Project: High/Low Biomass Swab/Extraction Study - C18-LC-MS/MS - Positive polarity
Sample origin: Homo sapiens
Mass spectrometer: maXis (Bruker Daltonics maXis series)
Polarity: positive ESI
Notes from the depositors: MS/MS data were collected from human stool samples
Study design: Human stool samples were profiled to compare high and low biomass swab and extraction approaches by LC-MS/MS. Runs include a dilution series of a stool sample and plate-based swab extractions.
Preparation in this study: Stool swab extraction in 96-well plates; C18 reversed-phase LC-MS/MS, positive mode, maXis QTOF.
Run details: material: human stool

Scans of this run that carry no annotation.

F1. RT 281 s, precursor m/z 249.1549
243.017	406
241.047	427
235.074	541
231.128	427
192.110	562
179.004	468
176.040	697
172.097	541
170.920	343
163.021	531
145.069	635
136.073	999
125.993	416
114.090	728

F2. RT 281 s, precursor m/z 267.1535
264.278	61
263.090	475
253.049	317
243.938	597
230.062	597
225.006	500
222.084	426
219.125	207
208.897	633
191.136	292
191.037	609
189.058	500
177.107	402
172.097	438
156.804	999
148.992	707
123.115	487
121.100	500
116.000	621
83.081	743

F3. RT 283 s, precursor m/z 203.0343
198.136	237
197.021	389
194.044	282
186.959	192
186.120	288
186.076	116
186.003	197
180.017	308
177.015	278
163.008	227
162.960	313
162.007	999
161.017	232
146.046	192
144.993	278
144.106	257
143.994	424
132.994	318
132.939	106
131.000	202
120.962	192
116.972	242
114.090	222
106.990	272
97.099	217

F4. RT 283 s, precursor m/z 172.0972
161.072	506
161.019	493
146.994	445
131.928	457
126.979	530
115.090	434
114.090	999
111.115	771
84.962	493

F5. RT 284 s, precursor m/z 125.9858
125.988	366
124.056	389
120.982	128
117.048	283
115.045	150
114.026	400
110.974	222
106.048	289
102.968	244
84.959	999

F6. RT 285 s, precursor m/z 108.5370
106.035	698
98.014	777
97.988	729
88.022	983
87.000	999
78.917	79

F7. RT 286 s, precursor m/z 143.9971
144.000	793
140.049	235
140.032	191
134.005	691
131.962	632
125.984	602
122.014	661
121.968	558
104.009	984
102.016	999
97.992	735
84.958	867

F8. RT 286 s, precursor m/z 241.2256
237.063	594
230.044	581
219.923	891
218.005	527
210.082	999
206.973	837
200.019	675
197.010	878
195.120	554
183.094	837
182.944	621
178.991	675
172.105	837
169.046	540
152.959	716
144.103	567
114.096	702
75.952	68

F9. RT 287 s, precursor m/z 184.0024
180.024	703
178.127	347
177.981	367
176.021	326
168.071	367
162.004	510
160.987	469
159.968	999
154.055	408
143.994	459
142.972	449
141.957	887
137.100	714
131.974	245
130.082	816
125.984	449
119.080	489
116.968	377
107.088	428
101.950	642
99.966	438
98.969	673
97.967	775
97.068	571
90.946	479

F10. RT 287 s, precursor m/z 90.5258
88.024	999
87.004	214
79.018	612

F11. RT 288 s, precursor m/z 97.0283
97.030	538
86.007	999

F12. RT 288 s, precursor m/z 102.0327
100.030	91
97.030	219
90.040	36
90.021	110
88.102	22
88.066	53
88.022	999
86.993	79
84.960	68
82.094	22
82.013	68
80.023	113
79.067	44
79.017	284

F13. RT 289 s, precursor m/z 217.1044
217.103	999
215.088	129
214.832	43
213.970	70
212.994	154
200.928	82
200.109	73
199.210	52
197.013	102
195.081	132
193.994	84
186.025	95
184.861	136
183.113	129
179.001	59
175.110	127
174.960	82
171.040	82
169.994	118
164.933	86
160.992	93
159.047	45
158.076	141
156.941	145
133.968	18
112.990	145
111.967	116
97.101	152

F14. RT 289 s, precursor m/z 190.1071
190.105	700
188.045	546
184.115	546
180.022	443
167.977	752
158.064	679
149.935	474
132.106	608
130.087	999
129.987	391
125.988	598
114.951	556
110.007	463
105.966	679
87.058	402

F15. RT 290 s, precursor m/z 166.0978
166.098	197
163.034	111
151.972	225
149.971	184
149.952	135
149.130	192
149.077	172
146.098	123
145.017	139
144.020	168
143.995	999
128.063	111
125.988	373
124.089	180
124.016	209
102.970	254
86.930	82
84.957	537

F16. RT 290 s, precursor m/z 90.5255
88.022	999
79.017	691
78.954	90

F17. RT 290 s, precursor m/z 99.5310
97.028	999
90.950	336
90.061	205
88.024	450
87.002	188
82.996	459
79.020	606

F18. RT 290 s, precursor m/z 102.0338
100.032	115
97.029	350
91.026	249
88.022	999
84.958	144
79.016	773

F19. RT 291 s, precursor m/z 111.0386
99.019	611
98.018	460
97.028	862
88.022	496
87.004	999
79.016	503

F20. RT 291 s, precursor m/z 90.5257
90.526	174
89.025	310
88.525	261
88.141	57
88.023	999
86.636	170
86.525	242
85.518	242
80.517	276
79.019	534

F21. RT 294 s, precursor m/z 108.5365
104.138	368
98.011	436
97.028	999
93.055	481
87.007	383

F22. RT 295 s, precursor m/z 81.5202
79.521	614
79.017	999

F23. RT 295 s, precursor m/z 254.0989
254.101	827
249.064	261
247.088	299
243.163	255
234.084	299
229.996	318
217.199	229
215.085	293
213.973	363
213.006	204
212.006	267
208.210	261
194.912	153
194.000	305
193.125	216
175.099	420
173.980	255
172.977	344
172.097	999
172.050	337
170.046	414
163.072	274
159.120	127
155.140	299
98.987	369
87.041	528
86.059	331
84.963	216

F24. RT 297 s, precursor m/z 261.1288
261.130	999
259.122	125
239.974	192
237.090	139
229.095	43
228.939	136
222.040	125
221.007	163
217.026	91
215.018	134
203.992	110
203.025	107
199.168	118
186.110	107
184.828	88
180.022	110
154.955	51
151.108	115
141.093	110
128.987	123
115.073	136
114.090	131
97.979	77

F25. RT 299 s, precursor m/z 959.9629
959.960	999
957.994	774
940.991	387
901.994	477
894.176	441
830.054	432
818.643	405
815.762	531
813.101	522
761.895	423
712.854	432
626.016	486
616.753	414
568.086	540
552.075	477
507.311	396
483.942	495
445.010	594
425.163	378
400.054	693
386.969	369
348.910	567
319.932	432
297.018	531
271.135	396
233.082	522
173.072	387
81.033	513

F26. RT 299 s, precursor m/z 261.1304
261.130	999
259.113	123
238.053	123
237.985	45
229.993	90
224.032	132
220.028	114
219.007	138
204.040	75
203.036	114
201.044	132
200.038	196
179.968	156
163.941	214
162.007	105
161.987	108
153.850	42
151.992	178
147.095	180
144.995	150
143.993	165
116.094	123
101.061	147
83.977	165

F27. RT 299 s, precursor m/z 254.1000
254.101	755
252.104	153
251.246	161
246.126	196
237.179	26
237.115	148
233.945	31
232.930	297
230.074	253
228.064	175
227.968	109
218.046	257
214.002	231
213.011	179
200.114	131
194.998	118
194.002	397
188.040	144
187.991	201
173.098	244
172.100	999
153.976	161
151.096	240
102.973	222
87.044	148

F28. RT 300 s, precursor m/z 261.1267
261.129	999
252.151	165
248.220	239
243.057	223
238.940	100
227.125	165
204.921	139
203.032	107
201.015	188
195.965	97
174.127	165
174.096	29
174.020	126
171.035	184
163.008	200
162.005	123
157.013	113
143.996	352
136.075	162
135.084	68
134.999	142
123.115	84
107.085	204
74.957	262

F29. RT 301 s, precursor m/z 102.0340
100.092	59
100.032	75
99.026	99
97.027	255
97.009	99
95.873	30
91.025	154
90.017	88
89.116	32
89.020	68
88.023	999
84.976	57
84.959	64
80.927	55
79.017	674
78.892	33

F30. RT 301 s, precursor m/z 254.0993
254.099	621
244.050	222
239.147	164
238.028	200
237.152	195
220.974	235
219.125	253
214.107	293
214.014	200
195.092	253
194.998	249
194.964	204
194.083	262
194.049	160
193.989	262
193.881	204
179.148	280
173.098	160
172.116	271
172.094	999
166.061	311
157.030	160
145.084	218
119.091	333
116.000	226
115.945	200
98.983	182
87.047	222

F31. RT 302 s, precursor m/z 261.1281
261.130	999
252.850	128
246.732	20
227.203	152
217.093	213
217.002	165
215.065	173
186.028	128
180.022	241
175.089	193
175.039	237
160.989	136
149.081	152
148.996	140
144.049	116
143.996	237
100.052	225
84.960	140

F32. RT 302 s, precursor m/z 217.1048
217.105	999
215.185	20
205.010	248
194.105	179
193.007	244
174.997	179
174.035	114
158.085	215
158.011	215
154.942	118
146.965	211
141.973	20
140.131	183
135.968	199
134.053	32
133.964	158
129.980	199
128.951	211
123.073	138
105.035	248
103.984	313
84.958	179

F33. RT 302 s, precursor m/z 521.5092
508.008	547
507.501	999
499.029	589
498.496	789
489.495	704
484.318	610
473.039	558
463.719	589
452.177	431
451.479	400
444.104	536
435.113	463
433.468	505
428.939	599
423.979	431
414.000	494
381.004	620
379.054	431
331.851	515
330.162	662
324.145	610
324.070	599
320.932	463
275.167	558
267.029	431
238.957	515
153.983	442
98.922	589

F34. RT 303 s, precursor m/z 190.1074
190.111	522
179.081	755
173.153	677
167.949	500
166.153	166
155.971	455
149.965	455
149.947	311
149.939	466
149.079	599
131.089	511
130.084	999
130.014	289
126.992	355
125.097	666
125.032	633
112.893	55
109.106	932
90.902	422
84.958	677

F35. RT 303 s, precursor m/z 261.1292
261.129	999
259.260	184
257.276	22
242.224	57
238.089	76
238.068	124
231.031	152
221.998	165
221.039	159
220.044	184
220.024	178
216.961	146
203.041	171
202.054	187
192.019	159
175.044	168
162.005	155
160.989	216
158.014	149
143.995	168
127.876	127
119.050	130
101.946	101
84.960	276

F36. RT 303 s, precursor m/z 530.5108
520.017	999
519.527	423
519.020	597
511.027	456
503.145	576
490.049	554
469.207	500
467.967	467
464.486	434
457.689	695
456.117	576
455.013	500
453.958	467
452.530	640
430.839	597
422.024	445
368.778	847
343.873	510
340.993	434
339.222	576
321.919	423
321.038	456
317.982	478
316.085	521
306.818	423
303.900	489
227.953	434
114.092	619

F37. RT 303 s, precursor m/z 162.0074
162.005	741
149.062	687
147.039	483
144.957	354
143.994	398
140.025	730
139.984	999
138.121	140
137.988	537
131.087	730
119.056	548
104.006	150

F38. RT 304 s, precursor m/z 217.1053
217.107	999
208.024	124
207.247	54
204.054	206
198.954	139
197.007	170
195.052	160
183.135	142
182.084	215
177.915	145
176.956	70
167.985	182
158.078	188
151.812	182
147.061	109
146.994	148
144.993	170
135.922	124
125.021	166
97.992	164

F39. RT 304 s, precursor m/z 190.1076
190.105	999
187.135	170
184.121	275
175.060	180
168.982	345
167.965	240
167.041	270
165.992	275
162.005	290
149.959	310
149.935	235
145.016	225
139.985	235
138.103	175
131.090	195
130.090	230
125.990	260
125.092	195
115.970	275
107.927	120
105.032	270
87.043	924

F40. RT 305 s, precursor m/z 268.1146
268.112	209
253.166	686
252.120	239
249.192	686
239.918	999
229.068	969
209.106	537
207.133	462
203.141	969
194.077	597
193.939	343
191.895	567
189.123	760
189.050	760
186.130	925
186.107	626
172.097	760
169.085	507
165.020	582
154.067	701
137.958	567
136.059	507
125.133	895
117.950	373
106.119	537
101.064	880
99.080	597
83.081	776

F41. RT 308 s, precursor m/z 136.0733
136.075	999
127.053	312
124.054	327
115.998	214
112.026	312
109.064	151
104.028	83
94.065	526
91.056	283

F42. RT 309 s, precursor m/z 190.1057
183.030	400
180.088	999
178.103	855
167.980	588
167.962	377
166.980	444
166.056	677
165.979	522
164.117	411
162.955	300
159.037	544
158.084	688
149.993	655
149.009	566
148.972	355
139.985	411
130.083	966
121.100	633
116.966	588
107.062	133
105.033	577
87.043	621

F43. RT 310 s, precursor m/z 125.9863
125.987	186
124.052	245
123.027	169
117.033	267
115.049	216
107.041	229
105.964	313
105.104	42
103.976	93
102.973	288
84.959	999

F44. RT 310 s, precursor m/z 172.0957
172.092	521
167.847	246
166.818	159
160.833	101
160.052	739
159.118	159
159.048	999
156.958	680
155.983	825
153.126	753
152.954	405
149.033	811
147.042	796
143.958	492
138.034	927
131.930	782
130.964	767
129.032	652
120.017	941
114.089	811
112.988	709
95.092	261
88.947	680

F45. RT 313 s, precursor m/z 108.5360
103.959	314
101.641	250
98.512	999
97.515	271
89.507	303
88.025	314

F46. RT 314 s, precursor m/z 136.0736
136.074	999
124.059	302
117.959	128
98.902	93
95.068	170

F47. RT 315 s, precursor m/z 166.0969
166.097	465
164.000	230
163.003	87
162.002	253
153.126	253
150.100	226
147.998	221
147.119	207
143.995	727
125.983	474
124.990	226
124.087	999
109.083	60
107.051	239
105.031	180
100.987	189
84.960	479
79.064	262

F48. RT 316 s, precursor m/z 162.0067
159.047	507
147.042	595
144.015	293
143.994	999
139.978	349
138.037	389
137.974	444
125.021	484
121.968	333
74.986	444

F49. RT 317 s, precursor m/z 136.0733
136.073	999
133.061	130
118.963	91
116.007	123
113.039	126

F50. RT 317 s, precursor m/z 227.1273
216.148	712
211.109	413
209.124	666
201.066	505
188.018	448
187.963	482
185.147	505
181.958	437
180.014	632
179.001	678
169.108	103
167.141	643
167.044	310
166.110	769
149.061	505
146.163	597
143.994	700
141.956	769
134.012	609
131.091	345
127.106	333
123.040	195
114.094	620
101.948	678
97.969	471
83.084	999

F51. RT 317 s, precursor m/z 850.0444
847.345	266
846.460	275
809.018	202
808.004	999
790.872	206
769.928	280
749.276	234
741.801	266
713.645	348
675.961	206
670.150	252
639.066	234
550.469	261
508.076	261
478.877	229
431.936	211
375.155	243
356.898	211
299.921	252
254.106	202
251.851	280
247.942	220
242.877	234
231.270	206
228.912	197
226.931	215
217.125	211
206.124	293
